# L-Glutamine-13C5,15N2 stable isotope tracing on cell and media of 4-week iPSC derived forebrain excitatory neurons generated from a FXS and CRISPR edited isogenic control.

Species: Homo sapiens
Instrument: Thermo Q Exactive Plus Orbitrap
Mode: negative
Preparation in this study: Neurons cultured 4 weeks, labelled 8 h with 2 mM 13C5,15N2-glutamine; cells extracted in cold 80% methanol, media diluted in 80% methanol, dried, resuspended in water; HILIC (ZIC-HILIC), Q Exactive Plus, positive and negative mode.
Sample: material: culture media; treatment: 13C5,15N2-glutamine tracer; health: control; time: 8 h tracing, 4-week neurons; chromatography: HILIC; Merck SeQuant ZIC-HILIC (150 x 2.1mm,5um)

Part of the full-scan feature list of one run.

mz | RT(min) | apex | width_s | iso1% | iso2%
106.040 | 0.33 | 6.5e6 | 9 | 6 | -
131.035 | 0.33 | 7.7e5 | 25 | 7 | 22
107.035 | 0.35 | 2.9e6 | 17 | 4 | -
132.056 | 0.35 | 1.4e6 | 12 | 8 | 2
145.051 | 0.35 | 1.2e6 | 25 | 8 | -
91.029 | 0.35 | 9.8e5 | 12 | 6 | -
166.053 | 0.45 | 1.0e6 | 20 | - | -
132.056 | 0.52 | 1.3e6 | 13 | - | -
91.029 | 0.59 | 9.8e5 | 12 | - | -
83.024 | 0.74 | 1.8e6 | 10 | 3 | -
106.040 | 0.76 | 7.2e6 | 10 | - | -
132.056 | 0.76 | 1.5e6 | 10 | - | -
91.029 | 0.76 | 1.0e6 | 10 | - | -
132.056 | 0.93 | 9.8e5 | 6 | - | -
106.040 | 1.06 | 9.7e6 | 4 | 6 | -
91.029 | 1.06 | 1.4e6 | 6 | - | -
120.056 | 1.06 | 9.1e5 | 6 | 6 | -
91.029 | 1.25 | 1.4e6 | 16 | - | -
83.024 | 1.27 | 2.9e6 | 7 | - | -
83.024 | 1.44 | 3.3e6 | 9 | - | -
91.029 | 1.44 | 1.4e6 | 9 | - | -
166.053 | 1.52 | 1.1e6 | 86 | - | -
106.040 | 1.56 | 1.1e7 | 16 | - | -
136.051 | 1.56 | 7.7e5 | 20 | - | -
106.040 | 1.69 | 7.5e6 | 4 | - | -
106.040 | 1.76 | 1.5e7 | 9 | - | -
120.056 | 1.76 | 1.5e6 | 17 | 7 | -
311.169 | 1.90 | 1.9e6 | 12 | 18 | -
265.148 | 1.90 | 1.4e6 | 10 | 14 | 6
325.185 | 1.90 | 1.3e6 | 12 | 18 | 5
885.552 | 1.90 | 8.3e5 | 10 | 61 | -
297.153 | 1.93 | 9.0e5 | 10 | 18 | -
283.264 | 1.93 | 2.4e7 | 10 | 20 | 2
277.145 | 1.93 | 1.7e6 | 9 | 20 | -
106.040 | 1.95 | 1.1e7 | 14 | - | -
766.540 | 1.95 | 8.0e5 | 21 | 50 | -
239.060 | 1.96 | 1.3e6 | 16 | - | -
255.233 | 1.98 | 2.7e7 | 11 | 17 | 1
165.040 | 1.98 | 1.7e6 | 24 | - | -
374.245 | 2.02 | 5.4e6 | 10 | 23 | 3
